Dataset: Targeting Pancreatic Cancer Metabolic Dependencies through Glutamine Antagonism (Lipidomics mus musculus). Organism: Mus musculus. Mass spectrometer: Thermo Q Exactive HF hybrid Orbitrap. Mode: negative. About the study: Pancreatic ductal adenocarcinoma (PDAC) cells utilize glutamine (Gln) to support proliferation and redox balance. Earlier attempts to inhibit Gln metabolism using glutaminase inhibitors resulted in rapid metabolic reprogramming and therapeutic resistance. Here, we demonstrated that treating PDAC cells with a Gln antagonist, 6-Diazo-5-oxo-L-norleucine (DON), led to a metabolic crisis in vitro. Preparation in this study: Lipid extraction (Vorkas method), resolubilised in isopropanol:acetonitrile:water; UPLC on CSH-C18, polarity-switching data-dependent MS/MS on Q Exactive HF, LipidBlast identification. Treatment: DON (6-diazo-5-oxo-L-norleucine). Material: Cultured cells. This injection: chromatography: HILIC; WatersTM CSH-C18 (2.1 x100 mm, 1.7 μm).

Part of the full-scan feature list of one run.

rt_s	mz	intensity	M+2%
1181	396.214	8.0e3	-
1181	381.240	7.7e3	-
1181	379.224	7.6e3	-
1181	424.246	7.5e3	-
1181	426.250	7.0e3	-
1181	379.109	6.9e3	-
1181	426.261	6.9e3	-
1181	466.256	6.8e3	-
1181	457.256	6.7e3	-
1181	398.255	6.5e3	-
1181	483.271	6.5e3	-
1181	516.293	6.2e3	-
1181	514.277	6.0e3	-
1183	377.273	2.8e4	-
1183	491.360	1.9e4	-
1183	380.219	8.5e3	-
1183	381.109	8.5e3	-
1183	419.320	7.3e3	-
1183	410.230	7.3e3	-
1183	485.287	7.0e3	-
1183	438.261	6.7e3	-
1183	351.252	6.6e3	-
1184	383.219	1.8e4	-
1184	497.813	1.3e4	-
1184	367.224	1.0e4	-
1184	492.109	9.9e3	-
1184	414.225	9.7e3	-
1184	365.208	9.3e3	-
1184	413.266	8.8e3	-
1184	425.230	8.5e3	-
1184	382.224	8.3e3	-
1184	382.235	8.2e3	-
1184	468.272	8.0e3	-
1184	440.241	7.5e3	-
1184	494.106	7.5e3	-
1184	439.246	7.4e3	-
1184	436.246	7.1e3	-
1184	368.183	6.6e3	-
1184	470.251	6.3e3	-
1185	526.815	2.6e4	-
1185	512.800	1.2e4	-
1187	511.828	4.8e4	-
1187	509.833	9.8e3	-
1189	599.845	1.1e4	-
